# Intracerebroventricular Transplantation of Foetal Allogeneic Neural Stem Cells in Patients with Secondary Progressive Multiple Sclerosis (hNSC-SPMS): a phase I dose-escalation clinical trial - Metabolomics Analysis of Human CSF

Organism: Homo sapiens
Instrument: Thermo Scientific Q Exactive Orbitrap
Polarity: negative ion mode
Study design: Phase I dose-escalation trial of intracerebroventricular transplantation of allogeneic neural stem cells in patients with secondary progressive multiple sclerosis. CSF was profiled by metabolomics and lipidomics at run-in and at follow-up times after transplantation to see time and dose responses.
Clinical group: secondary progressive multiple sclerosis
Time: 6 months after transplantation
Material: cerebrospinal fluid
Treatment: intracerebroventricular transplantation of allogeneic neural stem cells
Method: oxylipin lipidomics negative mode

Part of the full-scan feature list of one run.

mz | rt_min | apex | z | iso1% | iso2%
167.0192 | 3.86 | 2.5e6 | 1 | 3 | 6
286.0650 | 3.86 | 2.0e6 | 1 | 9 | 5
255.1965 | 3.86 | 5.8e5 | 1 | 17 | -
333.1381 | 3.86 | 3.6e5 | 1 | 17 | 7
194.0816 | 3.86 | 9.5e5 | 1 | 11 | -
361.0634 | 3.86 | 3.7e5 | 1 | 22 | 13
315.0580 | 3.87 | 1.6e6 | - | - | -
387.2866 | 3.89 | 3.6e5 | 1 | 21 | -
301.0057 | 3.91 | 1.4e6 | - | - | -
373.0454 | 3.91 | 6.0e5 | 1 | 26 | 15
365.0346 | 3.92 | 4.1e5 | 1 | 22 | 13
371.0659 | 3.93 | 1.1e7 | 1 | 32 | 17
297.0472 | 3.93 | 3.6e6 | - | - | -
389.0766 | 3.93 | 7.3e5 | 1 | 29 | 17
425.0534 | 3.93 | 7.0e5 | 1 | 30 | 47
298.0464 | 3.93 | 6.9e5 | - | - | -
299.0265 | 3.94 | 4.6e6 | - | - | -
301.0232 | 3.94 | 6.0e5 | - | - | -
300.0257 | 3.94 | 8.2e5 | - | - | -
345.0320 | 3.98 | 2.4e6 | 1 | 21 | 13
299.0266 | 4.02 | 2.0e6 | - | - | -
447.0640 | 4.02 | 5.5e5 | 1 | 35 | 20
313.0784 | 4.03 | 9.5e7 | 1 | 29 | 14
297.0470 | 4.03 | 5.4e7 | 1 | 23 | 14
135.0470 | 4.03 | 8.2e6 | 1 | 4 | 4
137.0263 | 4.03 | 2.1e6 | 1 | 3 | 3
316.0740 | 4.03 | 1.9e6 | 1 | 9 | 3
315.0586 | 4.03 | 1.3e6 | - | - | -
300.0427 | 4.03 | 9.7e5 | 1 | 11 | -
317.0718 | 4.03 | 7.2e5 | 1 | 8 | -
359.0839 | 4.03 | 5.0e5 | 1 | 23 | 16
136.0466 | 4.03 | 4.6e5 | 1 | 16 | -
349.0551 | 4.04 | 7.6e5 | 1 | 19 | 42
313.6575 | 4.04 | 4.8e5 | 1 | 30 | 15
233.1544 | 4.11 | 5.0e5 | 1 | 17 | -
299.0265 | 4.12 | 2.4e6 | - | - | -
300.0256 | 4.12 | 4.3e5 | - | - | -
257.1757 | 4.15 | 1.2e6 | 1 | 15 | -
325.1633 | 4.15 | 3.9e5 | 1 | 16 | -
429.3009 | 4.15 | 3.4e5 | 1 | 32 | -
377.0037 | 4.18 | 2.5e6 | 1 | 27 | 17
449.0434 | 4.18 | 1.1e6 | 1 | 34 | 22
444.9912 | 4.18 | 3.9e5 | 1 | 25 | 20
299.0264 | 4.22 | 2.5e6 | - | - | -
300.0256 | 4.22 | 5.0e5 | 1 | 6 | 9
301.0231 | 4.22 | 3.4e5 | - | - | -
223.0279 | 4.23 | 2.4e7 | - | - | -
224.0272 | 4.23 | 3.3e6 | 1 | 9 | 6
225.0249 | 4.23 | 2.4e6 | 1 | 3 | 3
265.1479 | 4.24 | 5.1e6 | 1 | 12 | 4
315.2540 | 4.25 | 1.5e6 | 1 | 19 | 2
297.1530 | 4.26 | 1.0e6 | 1 | 18 | 5
241.0388 | 4.27 | 5.1e5 | - | - | -
445.0848 | 4.27 | 3.8e5 | 1 | 37 | 21
373.0452 | 4.29 | 3.9e6 | 1 | 28 | 17
419.0509 | 4.29 | 4.0e5 | 1 | 26 | 21
527.0207 | 4.29 | 3.5e5 | 1 | 39 | 28
431.0326 | 4.31 | 8.5e5 | 1 | 35 | 22
299.0264 | 4.34 | 1.6e6 | - | - | -
349.0552 | 4.34 | 5.5e5 | 1 | 24 | 49
313.0785 | 4.34 | 3.2e7 | 1 | 29 | 14
359.0840 | 4.34 | 6.1e6 | 1 | 23 | 14
316.0741 | 4.34 | 6.3e5 | 1 | 9 | 3
391.0194 | 4.35 | 5.8e5 | 1 | 25 | 16
419.3015 | 4.36 | 8.8e5 | 1 | 26 | -
417.2858 | 4.37 | 7.7e5 | 1 | 25 | -
165.0398 | 4.40 | 4.7e8 | 1 | 3 | 7
149.0084 | 4.40 | 2.5e8 | 1 | 3 | 7
166.0395 | 4.40 | 4.6e7 | 1 | 7 | 3
150.0080 | 4.40 | 2.5e7 | 1 | 6 | 3
209.0664 | 4.40 | 1.2e7 | 1 | 5 | 6
373.0450 | 4.40 | 5.5e6 | 1 | 27 | 19
165.2607 | 4.40 | 2.7e6 | 1 | 4 | 7
423.0739 | 4.40 | 2.6e6 | 1 | 32 | 55
387.0972 | 4.40 | 2.2e6 | 1 | 28 | 21
167.0191 | 4.40 | 2.0e6 | 1 | 5 | 9
164.8205 | 4.40 | 1.5e6 | - | - | -
419.0506 | 4.40 | 1.4e6 | 1 | 29 | 16
433.1025 | 4.40 | 1.4e6 | 1 | 44 | 17
211.0457 | 4.40 | 9.2e5 | - | - | -
150.9878 | 4.40 | 8.9e5 | - | - | -
135.0470 | 4.40 | 8.5e5 | 1 | 9 | -
371.0657 | 4.40 | 6.3e5 | 1 | 22 | 24
169.0336 | 4.40 | 5.7e5 | - | - | -
118.9611 | 4.40 | 5.0e5 | - | - | -
100.9322 | 4.40 | 4.5e5 | - | - | -
147.0292 | 4.40 | 3.6e5 | - | - | -
165.2627 | 4.41 | 1.6e6 | 1 | 6 | 12
207.0872 | 4.41 | 4.3e5 | - | - | -
210.0659 | 4.41 | 1.0e6 | - | - | -
164.8178 | 4.42 | 1.7e6 | - | - | -
309.1741 | 4.42 | 1.7e6 | 1 | 17 | -
112.9842 | 4.45 | 4.4e5 | - | - | -
389.0765 | 4.47 | 1.4e8 | 1 | 35 | 18
435.0817 | 4.47 | 7.2e7 | 1 | 34 | 19
449.0430 | 4.47 | 1.9e7 | 1 | 35 | 23
599.0601 | 4.47 | 1.0e7 | 1 | 45 | 38
425.0532 | 4.47 | 9.9e6 | 1 | 28 | 47
521.0825 | 4.47 | 5.3e6 | 1 | 44 | 30
377.0039 | 4.47 | 2.4e6 | 1 | 27 | 17
479.1081 | 4.47 | 2.4e6 | 1 | 30 | 18
509.0093 | 4.47 | 1.3e6 | 1 | 43 | 26
345.0317 | 4.47 | 1.0e6 | 1 | 16 | 15
423.0092 | 4.47 | 9.4e5 | 1 | 22 | 19
359.0842 | 4.47 | 8.9e5 | 1 | 20 | 17
585.0989 | 4.47 | 6.6e5 | 1 | 53 | 25
439.0761 | 4.47 | 6.5e5 | 1 | 22 | -
493.1239 | 4.47 | 6.4e5 | 1 | 31 | 20
318.0358 | 4.47 | 6.2e5 | - | - | -
389.8790 | 4.47 | 6.2e5 | 1 | 33 | 12
429.0461 | 4.47 | 6.1e5 | 1 | 28 | -
581.0487 | 4.47 | 5.9e5 | 1 | 50 | 38
300.0255 | 4.47 | 5.5e5 | 1 | 8 | 11
418.9582 | 4.47 | 5.3e5 | 1 | 33 | 17
319.0333 | 4.47 | 4.6e5 | 1 | 14 | -
490.9989 | 4.47 | 4.0e5 | - | - | -
282.9944 | 4.47 | 3.7e5 | 1 | 29 | 13
388.2832 | 4.47 | 3.4e5 | 1 | 27 | -
671.0998 | 4.48 | 9.3e6 | 1 | 60 | 45
495.0487 | 4.48 | 3.5e6 | 1 | 38 | 26
317.0368 | 4.48 | 3.2e6 | - | - | -
299.0264 | 4.48 | 3.1e6 | - | - | -
311.1687 | 4.48 | 2.8e6 | 1 | 18 | 4
393.0700 | 4.48 | 1.3e6 | 1 | 21 | -
457.0642 | 4.48 | 9.4e5 | 1 | 33 | 24
304.9642 | 4.48 | 8.6e5 | - | - | -
112.9842 | 4.48 | 8.0e5 | - | - | -
743.1393 | 4.48 | 6.8e5 | 1 | 71 | 65
567.0881 | 4.48 | 6.4e5 | 1 | 38 | 27
517.0302 | 4.48 | 5.6e5 | 1 | 44 | 39
301.0233 | 4.48 | 3.9e5 | - | - | -
232.9243 | 4.48 | 3.7e5 | - | - | -
453.0375 | 4.48 | 3.3e5 | 1 | 23 | -
347.0113 | 4.48 | 3.3e5 | - | - | -
375.0244 | 4.49 | 7.0e5 | 1 | 29 | 17
353.2005 | 4.49 | 8.6e5 | 1 | 17 | -
419.3016 | 4.51 | 6.5e5 | 1 | 25 | 4
419.0508 | 4.52 | 4.2e6 | 1 | 29 | 18
397.2263 | 4.52 | 4.3e5 | 1 | 21 | -
277.1445 | 4.54 | 3.7e5 | 1 | 19 | -
417.2859 | 4.58 | 1.2e6 | 1 | 24 | -
419.3017 | 4.59 | 1.1e6 | 1 | 22 | 4
297.0472 | 4.62 | 7.0e6 | - | - | -
298.0467 | 4.62 | 1.4e6 | - | - | -
299.0439 | 4.62 | 9.6e5 | - | - | -
315.0580 | 4.62 | 3.8e5 | - | - | -
599.0604 | 4.65 | 2.5e6 | 1 | 52 | 38
509.0098 | 4.65 | 4.8e5 | 1 | 38 | 27
635.0372 | 4.65 | 4.6e5 | 1 | 49 | 70
311.2018 | 4.67 | 1.3e6 | 1 | 22 | 2
325.1843 | 4.72 | 2.8e6 | 1 | 20 | 4
293.1794 | 4.74 | 1.0e6 | 1 | 14 | 4
523.0621 | 4.77 | 3.9e5 | 1 | 44 | 28
403.0920 | 4.80 | 1.9e7 | 1 | 36 | 18
449.0976 | 4.80 | 3.4e6 | 1 | 33 | 18
439.0687 | 4.80 | 9.2e5 | 1 | 30 | 51
331.0526 | 4.80 | 3.6e5 | 1 | 19 | -
239.0592 | 4.82 | 3.5e8 | - | - | -
224.0274 | 4.82 | 7.1e7 | 1 | 9 | 6
240.0587 | 4.82 | 5.0e7 | 1 | 10 | 6
241.0563 | 4.82 | 3.6e7 | - | - | -
166.0394 | 4.82 | 1.6e7 | - | - | -
507.1211 | 4.82 | 8.5e6 | 1 | 40 | 25
497.0927 | 4.82 | 5.0e6 | 1 | 39 | 62
222.6795 | 4.82 | 1.7e6 | - | - | -
211.0457 | 4.82 | 9.2e5 | - | - | -
167.0191 | 4.82 | 7.7e5 | - | - | -
168.0362 | 4.82 | 6.6e5 | - | - | -
165.2608 | 4.82 | 6.1e5 | - | - | -
164.8181 | 4.82 | 5.9e5 | - | - | -
150.9877 | 4.82 | 4.0e5 | - | - | -
223.0278 | 4.83 | 5.2e8 | - | - | -
165.0398 | 4.83 | 1.6e8 | 1 | 4 | 7
149.0084 | 4.83 | 8.0e7 | 1 | 3 | 6
225.0248 | 4.83 | 5.3e7 | 1 | 3 | 3
150.0080 | 4.83 | 7.9e6 | 1 | 5 | 4
223.3757 | 4.83 | 1.8e6 | 1 | 13 | 9
239.4454 | 4.83 | 1.1e6 | 1 | 16 | -
238.6713 | 4.83 | 9.0e5 | - | - | -
501.0872 | 4.83 | 6.0e5 | 1 | 19 | -
100.9322 | 4.83 | 4.6e5 | - | - | -
206.9959 | 4.83 | 4.6e5 | - | - | -
209.0665 | 4.83 | 3.6e6 | 1 | 5 | 7
285.0649 | 4.83 | 1.2e6 | - | - | -
283.0857 | 4.83 | 9.7e5 | - | - | -
135.0470 | 4.83 | 4.2e5 | - | - | -
243.0529 | 4.84 | 1.3e6 | - | - | -
500.0905 | 4.84 | 9.0e5 | - | - | -
116.9272 | 4.84 | 9.0e5 | - | - | -
242.0611 | 4.84 | 8.2e5 | - | - | -
421.1868 | 4.84 | 6.3e5 | 1 | 27 | -
445.0845 | 4.84 | 5.2e5 | 1 | 43 | -
271.0127 | 4.84 | 4.0e5 | - | - | -
377.2728 | 4.84 | 3.6e5 | - | - | -
373.0450 | 4.84 | 2.8e7 | 1 | 26 | 16
499.0718 | 4.84 | 2.6e6 | 1 | 37 | 53
463.0955 | 4.84 | 2.5e6 | 1 | 40 | 22
509.1002 | 4.84 | 1.6e6 | 1 | 39 | 20
301.0055 | 4.84 | 1.4e6 | 1 | 25 | 16
419.0506 | 4.84 | 9.1e5 | 1 | 28 | 19
